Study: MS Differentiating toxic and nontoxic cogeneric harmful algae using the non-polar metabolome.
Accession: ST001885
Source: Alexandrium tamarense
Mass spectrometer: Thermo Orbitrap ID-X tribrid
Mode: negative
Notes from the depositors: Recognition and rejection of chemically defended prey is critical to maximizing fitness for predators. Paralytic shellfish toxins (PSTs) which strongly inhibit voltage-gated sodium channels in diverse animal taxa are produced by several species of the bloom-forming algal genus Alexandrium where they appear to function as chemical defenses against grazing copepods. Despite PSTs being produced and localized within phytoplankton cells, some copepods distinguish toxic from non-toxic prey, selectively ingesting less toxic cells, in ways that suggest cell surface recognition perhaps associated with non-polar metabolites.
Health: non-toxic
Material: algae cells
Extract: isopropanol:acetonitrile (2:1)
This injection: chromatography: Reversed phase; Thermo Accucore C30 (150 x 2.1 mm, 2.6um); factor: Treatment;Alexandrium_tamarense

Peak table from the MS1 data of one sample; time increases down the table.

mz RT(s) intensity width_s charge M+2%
437.268 143 2.2e5 9 - -
866.510 143 2.2e5 3 - -
869.539 143 1.7e5 2 - -
411.348 143 1.5e5 5 - -
968.611 143 1.5e5 7 - -
609.490 143 1.2e5 5 - -
716.459 143 9.9e4 3 - -
733.358 143 5.6e5 3 1 -
783.457 143 4.6e5 4 1 -
455.302 143 4.3e5 3 - -
431.332 143 4.2e5 3 - -
889.499 143 3.9e5 7 1 -
895.509 143 3.9e5 3 - -
875.483 143 3.9e5 4 1 -
421.275 143 3.8e5 3 - -
909.526 143 3.6e5 3 1 -
979.567 143 3.2e5 7 1 -
851.462 143 3.1e5 2 - -
899.461 143 2.8e5 7 1 45
475.344 143 2.6e5 3 - -
723.399 143 2.5e5 2 - -
453.395 143 2.5e5 4 - -
599.380 143 2.4e5 6 - -
625.362 143 2.3e5 3 - -
423.291 143 2.2e5 4 - -
465.336 143 2.0e5 4 - -
439.380 143 1.9e5 11 - -
685.466 143 1.9e5 2 - -
777.446 143 1.8e5 9 1 -
894.595 143 1.7e5 10 1 -
901.478 143 1.6e5 3 - -
499.365 143 1.6e5 3 - -
743.438 143 1.5e5 8 - -
765.446 143 1.2e5 2 - -
837.548 143 1.2e5 4 - -
428.270 143 1.1e5 8 - -
495.406 143 1.0e5 8 - -
607.385 143 1.0e5 3 - -
457.333 144 6.5e5 4 1 24
807.451 144 6.2e5 4 1 -
481.300 144 5.5e5 4 - -
297.244 144 4.8e5 4 - -
430.195 144 4.7e5 4 1 -
847.488 144 4.6e5 4 1 -
856.579 144 4.6e5 4 1 -
707.420 144 4.2e5 5 1 -
779.462 144 4.2e5 4 1 -
951.493 144 4.1e5 2 1 -
781.478 144 3.3e5 4 - -
716.478 144 3.2e5 4 1 -
861.501 144 3.1e5 3 1 -
702.462 144 2.9e5 4 - -
781.428 144 2.6e5 4 1 72
449.328 144 2.5e5 5 - -
451.380 144 2.5e5 3 - -
803.426 144 2.4e5 4 - -
641.439 144 2.3e5 2 - -
597.413 144 2.0e5 3 - -
743.405 144 2.0e5 2 - -
927.494 144 2.0e5 6 - -
419.317 144 1.9e5 3 - -
927.536 144 1.9e5 6 - -
714.443 144 1.8e5 6 - -
463.344 144 1.8e5 4 - -
455.411 144 1.7e5 4 - -
851.564 144 1.7e5 6 - -
698.406 144 1.6e5 4 - -
850.505 144 1.6e5 6 - -
497.349 144 1.5e5 7 - -
775.477 144 1.2e5 5 - -
911.550 144 1.2e5 8 1 -
461.328 144 1.1e5 3 - -
868.505 144 1.1e5 5 - -
831.457 144 5.7e5 3 1 -
869.575 144 4.7e5 4 - -
787.427 144 4.2e5 4 1 48
870.578 144 4.2e5 3 - -
299.259 144 3.7e5 4 - -
380.280 144 3.5e5 3 1 -
759.451 144 3.4e5 4 - -
997.810 144 3.3e5 3 1 -
369.301 144 3.0e5 2 - -
786.428 144 3.0e5 3 - -
255.233 144 2.8e5 4 - -
433.333 144 2.6e5 3 - -
427.201 144 2.6e5 4 - -
644.393 144 2.0e5 2 - -
413.247 144 1.9e5 3 - -
846.513 144 1.9e5 5 - -
870.523 144 1.6e5 7 - -
730.467 144 1.5e5 3 - -
735.432 144 1.5e5 3 - -
929.559 144 1.5e5 6 - -
753.458 144 1.3e5 14 - -
709.384 144 1.3e5 5 - -
653.427 144 1.3e5 15 - -
430.270 144 1.2e5 7 - -
879.510 144 1.2e5 8 - -
705.458 144 1.2e5 14 - -
863.436 145 6.0e5 8 1 31
